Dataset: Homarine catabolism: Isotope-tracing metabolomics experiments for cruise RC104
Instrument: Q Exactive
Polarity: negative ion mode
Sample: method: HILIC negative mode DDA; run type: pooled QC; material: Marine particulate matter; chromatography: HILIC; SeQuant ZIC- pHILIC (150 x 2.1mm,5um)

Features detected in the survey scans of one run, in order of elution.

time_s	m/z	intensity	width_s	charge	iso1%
877	61.1150	7.2e5	14	-	-
877	97.0472	4.5e5	9	-	-
877	194.2249	1.3e5	5	-	-
878	96.9760	1.0e6	4	-	-
878	216.9087	1.0e6	26	-	-
878	96.8697	5.4e5	15	-	-
878	98.9651	5.3e5	8	-	-
878	61.0166	3.5e5	12	-	-
878	61.0361	2.9e5	12	-	-
878	314.8764	2.8e5	16	-	-
878	96.9715	2.5e5	19	-	-
878	214.0795	1.8e5	39	-	-
879	96.9412	1.3e6	7	-	-
879	97.0094	4.8e5	10	-	-
879	213.0737	3.8e5	12	-	-
880	176.9160	1.5e6	16	-	-
880	198.9182	2.5e5	17	-	-
880	123.6742	1.7e5	14	-	-
880	75.0074	1.6e5	19	-	-
880	318.8566	1.3e5	8	-	-
881	96.9587	7.9e8	19	1	0
881	194.9266	1.1e8	17	1	0
881	97.9581	6.5e6	17	-	-
881	314.8640	5.5e6	17	1	13
881	100.9587	3.3e5	20	-	-
881	428.8088	3.2e5	5	-	-
881	218.8937	2.8e5	4	-	-
881	294.8903	2.5e5	10	-	-
881	505.8553	1.7e5	12	-	-
881	123.6518	1.5e5	8	-	-
881	157.0147	1.4e5	37	-	-
881	510.7982	1.3e5	14	-	-
882	97.2057	1.4e6	13	-	-
882	292.8946	1.3e6	13	-	-
882	330.8415	1.3e6	17	-	-
882	412.8312	7.5e5	17	-	-
882	61.9959	6.7e5	31	-	-
882	435.9195	4.4e5	14	-	-
882	414.8278	2.2e5	16	-	-
882	194.2257	2.1e5	16	-	-
882	390.8620	1.9e5	10	-	-
882	642.8189	1.8e5	7	-	-
883	195.9260	1.6e6	19	-	-
883	79.9560	1.6e6	19	-	-
883	232.8738	6.2e5	28	-	-
883	84.0078	3.3e5	20	-	-
883	195.6316	2.2e5	16	-	-
883	95.9509	2.1e5	8	-	-
884	106.0397	1.5e6	5	-	-
884	96.9764	1.2e6	9	-	-
884	96.9415	1.0e6	4	-	-
884	96.9437	5.8e5	9	-	-
884	81.9518	1.9e5	10	-	-
884	316.8674	1.3e5	21	-	-
884	194.9768	1.3e5	17	-	-
885	61.9870	2.8e6	21	-	-
885	96.9679	1.9e6	28	-	-
885	98.9653	9.0e5	7	-	-
885	96.9083	7.0e5	13	-	-
885	61.0006	6.7e5	11	-	-
885	96.7119	5.3e5	9	-	-
885	174.9364	2.1e5	25	-	-
885	332.8372	2.0e5	18	-	-
885	216.8962	2.3e6	30	1	14
885	97.0475	4.8e5	10	-	-
885	255.2326	1.9e5	27	-	-
886	152.9165	9.6e5	39	-	-
886	96.9139	2.0e5	11	-	-
887	97.2063	5.9e5	5	-	-
887	138.9364	4.9e5	37	-	-
887	198.9267	2.4e5	12	-	-
887	138.9347	2.2e5	35	-	-
887	213.0725	1.9e5	14	-	-
888	96.9766	5.8e5	14	-	-
889	137.9396	3.8e5	12	-	-
890	106.0397	4.9e6	4	-	-
890	83.0237	1.8e6	4	-	-
890	109.0394	1.3e6	7	-	-
890	107.0349	1.3e6	6	-	-
890	91.0288	6.8e5	5	-	-
890	97.0087	6.1e5	19	-	-
890	132.0555	6.0e5	10	-	-
890	61.0168	4.9e5	10	-	-
890	176.9966	4.4e5	4	-	-
890	81.0445	3.5e5	3	-	-
890	159.0666	1.9e5	8	-	-
890	74.0234	1.7e5	6	-	-
891	218.8940	2.4e5	4	-	-
893	118.9408	5.7e5	23	-	-
893	61.0007	5.5e5	13	-	-
895	96.9683	1.2e6	5	-	-
895	61.9980	1.2e5	16	-	-
898	96.9415	3.1e5	8	-	-
902	103.9976	1.0e6	30	-	-
902	98.9654	5.4e5	14	-	-
902	61.0165	1.6e5	6	-	-
906	61.1150	2.3e5	10	-	-
906	88.9867	1.6e5	14	-	-
910	96.9683	8.4e5	61	-	-
913	75.9932	2.4e5	19	-	-
927	75.9932	2.6e5	172	-	-
929	61.9870	8.5e5	7	-	-
929	76.9900	2.9e5	116	-	-
938	61.9870	9.1e5	5	-	-
940	92.0240	1.5e5	8	-	-
940	145.0508	1.4e5	9	1	7
945	214.0793	1.2e5	20	-	-
951	98.9654	1.6e5	19	-	-
954	61.9870	9.9e5	16	-	-
957	134.9806	1.3e5	34	-	-
961	214.0808	1.5e5	20	-	-
962	61.9870	9.5e5	8	-	-
965	145.0508	1.3e5	5	1	7
970	61.9870	9.7e5	10	-	-
973	145.0508	1.3e5	11	-	-
973	214.0802	1.3e5	16	-	-
979	98.9654	1.4e5	5	-	-
983	98.9654	1.3e5	12	-	-
984	61.9870	9.3e5	13	-	-
989	145.0508	1.6e5	7	1	11
989	214.0806	1.3e5	23	-	-
997	61.9870	9.1e5	9	-	-
1001	145.0508	1.5e5	9	-	-
1001	214.0808	1.3e5	20	-	-
1002	82.0284	1.3e5	15	-	-
1010	61.9870	8.8e5	9	-	-
1014	61.0006	1.3e5	20	-	-
1018	214.0802	1.3e5	6	-	-
1019	61.9870	9.4e5	9	-	-
1020	116.9272	1.8e5	98	-	-
1024	61.9870	9.0e5	8	-	-
1025	145.0508	1.2e5	6	-	-
1030	62.9960	1.4e6	7	-	-
1033	61.9870	8.8e5	10	-	-
1033	94.9917	2.2e5	66	-	-
1044	61.9870	8.6e5	34	-	-
1046	214.0809	1.2e5	14	-	-
1060	61.0004	1.2e5	10	-	-
1065	76.9900	3.2e5	138	-	-
1066	214.0805	1.2e5	15	-	-
1068	68.0128	1.5e5	10	-	-
1069	83.0237	4.9e5	73	1	3
1069	145.0508	1.9e5	68	-	-
1075	61.9870	8.2e5	8	-	-
1084	61.9870	8.2e5	9	-	-
1092	214.0802	1.3e5	9	-	-
1093	61.9870	7.7e5	6	-	-
1093	75.9932	2.4e5	23	-	-
1101	61.9870	9.2e5	21	-	-
1101	61.0005	1.4e5	24	-	-
1105	214.0809	1.7e5	20	-	-
1111	145.0508	1.6e5	21	1	10
1117	214.0808	1.3e5	18	-	-
1127	75.9933	2.3e5	25	-	-
1133	61.9870	8.3e5	18	-	-
1143	145.0508	2.0e5	10	-	-
1146	61.9870	7.5e5	11	-	-
1146	75.9932	2.4e5	96	-	-
1150	131.0351	1.2e5	17	-	-
1154	214.0808	1.2e5	12	-	-
1159	61.9870	7.5e5	10	-	-
1165	61.9870	7.4e5	10	-	-
1174	76.9900	3.0e5	36	-	-
1177	61.9870	8.0e5	9	-	-
1177	96.9587	6.1e5	5	-	-
1177	61.0006	1.2e5	13	-	-
1186	214.0804	1.2e5	24	-	-
1193	214.0806	1.3e5	15	-	-
1203	145.0508	1.9e5	63	-	-
1205	214.0801	1.2e5	20	1	11
1209	61.9870	7.3e5	19	-	-
1212	214.0809	1.2e5	32	-	-
1217	61.0004	1.2e5	7	-	-
1219	145.0508	1.8e5	12	-	-
1232	132.0555	3.0e5	13	-	-
1234	75.9932	2.5e5	11	-	-
1241	61.0006	1.3e5	44	-	-
1246	61.9870	7.1e5	14	-	-
1255	61.9870	7.7e5	16	-	-
1264	61.0005	1.2e5	9	-	-
1281	61.0004	1.4e5	16	-	-
1282	214.0808	1.6e5	16	-	-
1283	61.9870	7.5e5	14	-	-
1283	213.0742	2.1e5	525	-	-
1291	61.9870	7.5e5	6	-	-
1291	75.9932	2.4e5	77	-	-
1293	62.9960	1.7e6	267	-	-
1297	214.0805	1.3e5	14	-	-
1302	96.9587	1.6e6	5	-	-
1313	61.9870	6.1e5	7	-	-
1316	131.0351	1.7e5	23	-	-
1317	61.9870	6.6e5	10	-	-
1317	214.0808	1.2e5	9	-	-
1326	61.0006	1.4e5	34	-	-
1330	61.9870	7.2e5	16	-	-
1331	61.0004	1.2e5	20	-	-
1331	214.0809	1.2e5	14	-	-
1336	107.0238	2.3e5	23	-	-
1340	131.0351	1.4e5	8	-	-
1353	61.9870	6.7e5	8	-	-
1358	61.0005	1.3e5	5	-	-
1359	214.0806	1.2e5	11	-	-
1368	61.9870	6.8e5	15	-	-
1380	76.9900	3.7e5	193	-	-
1382	133.0507	1.6e5	45	-	-
1382	61.0007	1.3e5	11	-	-
1385	61.9870	6.3e5	16	-	-
1387	119.0238	1.4e5	27	-	-
1390	190.9740	1.9e5	474	-	-
1393	132.9831	8.5e5	485	-	-
1393	65.0132	4.8e5	31	-	-
1393	134.9807	2.1e5	454	-	-
1394	90.9700	2.5e6	528	-	-
1394	96.9684	2.3e5	283	-	-
1395	74.9925	2.9e6	527	1	13
1395	133.9839	2.0e5	444	-	-
1395	206.9517	1.4e5	470	-	-
1396	61.9870	6.1e5	14	-	-
1396	131.0351	2.3e5	30	-	-
1397	61.1149	1.3e5	6	-	-
1399	148.9607	4.1e5	494	-	-
1400	94.9792	7.1e5	6	-	-
1403	107.0237	7.7e5	18	-	-
1406	61.0007	1.7e5	6	-	-
1408	116.0241	1.7e5	21	1	12
1411	135.0188	1.3e5	21	-	-
1412	100.0026	1.6e5	19	-	-
1414	111.0550	2.9e5	33	1	9
1414	114.0183	2.9e5	30	-	-
1414	112.0391	1.4e5	17	-	-
1416	94.9917	8.4e5	233	-	-
1417	94.9792	8.4e5	27	-	-
1419	96.9587	5.6e5	6	-	-
1423	74.0234	4.2e5	24	-	-
1425	140.0454	3.9e5	24	-	-
1426	131.0351	3.0e5	35	-	-
1428	156.9421	6.4e5	31	-	-
1428	94.9917	5.7e5	24	-	-
1428	114.9850	1.6e5	25	-	-
1429	61.0168	1.2e5	6	-	-
1432	140.9644	1.3e6	28	1	12
1432	61.1150	2.2e5	11	-	-
1434	182.9547	2.0e5	31	-	-
1434	181.9580	1.8e5	30	-	-
1435	248.9270	1.6e5	19	-	-
1436	61.0008	2.7e5	11	-	-
1436	96.9588	1.6e5	11	-	-
1438	180.9572	1.6e6	38	-	-
1438	222.9143	4.1e5	36	-	-
1441	286.9222	3.6e5	49	1	16
1441	394.8505	1.4e5	61	-	-
1442	176.0456	2.5e5	11	-	-
1442	196.9348	1.3e5	31	-	-
1443	100.9979	4.7e5	5	-	-
1443	247.9302	1.3e5	35	-	-
1444	61.0166	1.3e5	13	-	-
1446	162.0298	2.1e5	16	-	-
1446	217.0724	1.3e5	35	-	-
1447	123.0187	7.1e5	22	-	-
1449	100.9979	6.1e5	5	-	-
1449	71.0124	1.5e5	22	-	-
1449	258.9089	1.3e5	20	-	-
1449	146.0712	1.2e5	30	-	-
1449	92.0128	1.2e5	37	-	-
1451	112.0027	3.2e5	18	-	-
1451	176.0455	2.5e5	12	-	-
1451	99.0267	1.5e5	15	-	-
1451	434.8430	1.4e5	48	-	-
1452	495.8339	3.3e5	56	-	-
1452	61.0167	2.1e5	10	-	-
1452	696.7770	1.4e5	11	-	-
1453	62.9960	3.8e6	61	1	1
1453	791.7393	1.2e5	11	-	-
1455	390.3714	1.6e5	28	-	-
1456	311.8912	2.4e5	28	-	-
1456	112.0139	1.4e5	34	-	-
1456	109.0143	1.3e5	21	-	-
1458	61.0005	5.1e5	38	-	-
1458	192.0406	1.3e5	37	-	-
1459	590.8014	1.4e5	30	-	-
1459	214.0785	1.3e5	12	-	-
1460	61.0007	4.6e5	3	-	-
1460	500.8147	1.2e5	28	-	-
1460	149.0539	1.4e5	32	-	-
1460	140.0342	1.3e5	50	-	-
1460	216.0884	1.2e5	32	-	-
1462	484.8377	1.7e5	17	-	-
1462	153.0658	1.2e5	42	-	-
1462	195.0515	1.2e5	33	-	-
1462	214.0802	1.8e5	19	-	-
1462	284.4068	1.3e5	13	-	-
1464	228.9571	2.0e5	54	-	-
1464	486.8541	1.3e5	7	-	-
1464	443.3534	1.2e5	38	-	-
1466	548.8165	3.7e5	35	-	-
1466	537.8313	2.1e5	14	-	-
1466	601.7995	1.6e5	28	-	-
1466	218.0677	1.3e5	42	-	-
1467	65.9972	1.8e6	27	-	-
1467	719.2620	2.1e5	27	-	-
1467	106.0159	1.7e5	30	-	-
1467	96.0271	1.3e5	31	-	-
1468	337.3896	1.9e5	8	-	-
1468	524.8685	1.3e5	14	-	-
1469	304.4032	1.6e5	12	-	-
1469	130.0134	1.4e5	29	-	-
1469	458.8581	1.3e5	40	-	-
1469	128.0453	1.3e5	42	-	-
1469	508.8470	1.2e5	42	-	-
1470	123.0187	8.6e5	22	-	-
1470	632.7921	7.2e5	26	-	-
1470	61.0167	2.7e5	7	-	-
1470	121.0031	2.3e5	10	-	-
1470	760.7501	2.3e5	25	-	-
1470	221.0674	1.4e5	47	-	-
1470	207.0882	1.3e5	6	-	-
1470	503.8235	1.3e5	7	-	-
1470	138.0185	1.2e5	28	-	-
1470	727.7601	1.2e5	6	-	-
1470	151.0138	1.2e5	23	-	-
1471	108.0190	1.6e6	60	-	-
1471	100.9979	4.1e5	10	-	-
1471	343.8961	3.6e5	38	-	-
1471	410.3674	1.7e5	15	-	-
1471	454.3515	1.7e5	27	-	-
1471	158.0349	1.6e5	43	-	-
1471	166.0248	1.4e5	40	-	-
1471	144.0291	1.4e5	39	-	-
1471	376.8809	1.4e5	18	-	-
1471	200.0570	1.3e5	19	-	-
1471	163.0503	1.3e5	20	-	-
1471	142.0399	1.2e5	32	-	-
1472	462.8488	4.6e5	48	-	-
1472	515.8307	3.7e5	46	1	17
1472	88.0027	2.6e5	28	-	-
1472	61.0171	2.1e5	9	-	-
1472	132.0291	1.3e5	34	-	-
1473	112.9980	1.4e5	48	-	-
1473	196.0720	1.3e5	37	-	-
1474	61.0008	4.3e5	5	-	-
1474	315.4013	1.9e5	22	-	-
1474	599.8319	1.4e5	12	-	-
1474	325.9036	1.4e5	33	-	-
1474	257.9217	1.2e5	41	-	-
1475	357.8832	1.3e5	37	-	-
1476	601.8035	3.1e5	10	-	-
1476	696.7763	2.7e5	13	-	-
1476	674.7955	2.5e5	10	-	-
1476	694.8058	1.9e5	29	-	-
1476	546.8498	1.6e5	38	-	-
1476	304.9010	1.2e5	31	-	-
1476	484.8498	2.6e6	46	-	-
1476	441.8635	3.2e5	39	-	-
1476	758.7528	2.5e5	33	-	-
1476	213.0738	2.0e5	12	-	-
1476	91.0207	1.3e5	41	-	-
1476	337.8870	1.3e5	39	-	-
1476	633.7953	1.3e5	13	-	-
1477	738.7561	6.7e5	27	-	-
1477	349.8830	3.6e5	20	-	-
1477	402.8831	2.9e5	44	-	-
1477	568.8129	2.6e5	40	-	-
1477	87.0438	1.2e5	50	-	-
1478	347.8855	1.1e7	40	-	-
1478	123.0187	8.1e5	12	-	-
1478	381.8795	2.2e5	7	-	-
1478	826.7290	1.8e5	13	-	-
1478	527.8302	1.6e5	5	-	-
1478	632.8056	1.6e5	25	-	-
1478	705.7962	1.5e5	26	-	-
1479	348.3872	9.5e5	36	-	-
1479	312.9140	9.3e5	39	-	-
1479	389.8767	8.5e5	33	-	-
1479	336.8946	4.3e5	29	-	-
1479	526.8409	4.1e5	26	-	-
1479	791.7376	3.7e5	28	-	-
1479	462.8681	3.3e5	36	-	-
1479	557.8408	1.9e5	24	-	-
1479	420.8769	1.8e5	27	-	-
1479	716.7867	1.7e5	27	-	-
1479	106.0159	1.5e5	16	-	-
1480	718.7605	1.6e6	36	-	-
1480	749.7607	2.2e5	15	-	-
1480	183.9831	1.9e5	27	-	-
1480	666.2801	1.8e5	30	2	77
1480	864.7166	1.2e5	18	-	-
1481	771.7424	5.7e5	29	-	-
1481	431.8676	5.1e5	33	-	-
1481	579.8230	3.2e5	16	-	-
1481	485.8532	2.0e5	31	-	-
1481	261.9175	1.3e5	28	-	-
1482	401.3692	9.4e5	39	-	-
1482	652.7889	5.2e5	39	-	-
1482	568.8320	4.2e5	35	-	-
1482	621.8139	4.1e5	26	-	-
1482	732.0921	2.0e5	21	-	-
1482	685.7885	1.7e5	20	-	-
1482	121.0271	1.3e5	14	-	-
1482	184.9671	3.4e6	47	-	-
1482	546.8243	2.5e6	41	1	8
